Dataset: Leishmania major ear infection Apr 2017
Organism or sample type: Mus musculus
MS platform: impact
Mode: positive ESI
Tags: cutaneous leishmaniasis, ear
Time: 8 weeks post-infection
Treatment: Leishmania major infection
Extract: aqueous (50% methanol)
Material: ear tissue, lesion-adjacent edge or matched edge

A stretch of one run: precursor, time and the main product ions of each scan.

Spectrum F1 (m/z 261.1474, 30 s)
[86.104,999] [132.108,186] [84.051,127] [87.107,54] [130.054,26] [85.035,23] [90.063,22] [134.051,20] [133.110,18] [84.088,16]
[162.037,15] [154.950,14] [130.092,13] [100.997,11]

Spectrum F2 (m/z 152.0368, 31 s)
[110.040,999] [82.047,352] [136.023,296] [78.994,227] [97.014,214] [90.954,197] [100.033,193] [78.026,180] [136.045,180] [135.030,176]
[75.013,150] [93.028,150] [81.051,129] [110.983,129]

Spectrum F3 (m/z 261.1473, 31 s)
[86.104,999] [132.107,210] [84.051,102] [87.105,50] [130.057,31] [85.057,29] [172.957,26] [190.972,20] [85.034,19] [132.084,18]
[133.112,17] [211.024,17] [90.060,16] [84.968,16]

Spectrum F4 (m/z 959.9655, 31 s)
[959.963,999] [922.011,521] [307.045,333] [152.060,235] [137.050,214] [159.032,181] [130.099,177] [155.988,177] [468.913,174] [291.069,163]
[175.124,159] [431.940,156] [231.050,152] [523.945,152]

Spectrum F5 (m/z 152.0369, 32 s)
[110.040,999] [136.021,376] [134.947,358] [128.052,278] [136.043,273] [152.037,269] [135.036,152] [78.044,139] [129.024,130] [110.978,125]
[137.062,125] [115.978,121] [101.024,112] [116.935,107]

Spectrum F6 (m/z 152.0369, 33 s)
[110.041,999] [80.054,135] [105.012,133] [147.005,112] [113.039,105] [126.025,105] [128.992,105] [128.047,87] [78.992,76] [98.983,76]
[88.042,69] [135.035,69] [140.989,69] [109.058,64]

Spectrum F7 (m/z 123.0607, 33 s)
[123.061,999] [80.057,727] [96.049,133] [78.043,95] [105.050,51] [97.054,45] [81.058,44] [95.054,34] [95.001,31] [80.036,29]
[84.049,26] [104.005,22] [105.069,22] [110.014,18]

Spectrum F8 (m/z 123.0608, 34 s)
[123.061,999] [80.057,471] [96.052,162] [95.055,103] [106.034,50] [99.028,22] [95.002,21] [97.003,18] [78.029,16] [84.089,16]
[119.928,15] [105.050,13] [102.983,12]

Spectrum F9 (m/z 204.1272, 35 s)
[85.034,999] [133.012,196] [144.107,194] [146.061,171] [204.124,166] [84.042,160] [98.103,152] [84.088,143] [149.012,140] [118.073,138]
[99.071,132] [153.047,132] [174.988,121] [83.038,109]

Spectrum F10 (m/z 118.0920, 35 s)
[103.060,999] [118.092,811] [104.004,266] [91.060,241] [105.050,163] [79.063,142] [92.058,128] [105.004,121] [77.048,115] [97.002,105]
[95.053,101] [99.031,85] [93.079,71] [94.951,69]

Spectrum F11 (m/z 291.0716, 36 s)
[159.032,999] [120.085,996] [103.062,266] [140.009,230] [137.057,209] [86.102,188] [190.963,152] [130.058,149] [136.082,145] [84.051,142]
[154.945,117] [84.088,113] [152.039,113] [206.904,113]

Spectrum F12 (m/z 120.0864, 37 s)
[103.061,999] [120.086,706] [91.060,111] [93.076,92] [105.052,86] [95.057,65] [97.002,63] [79.061,45] [118.072,35] [104.062,32]
[77.047,26] [85.992,20] [94.999,19] [95.095,19]
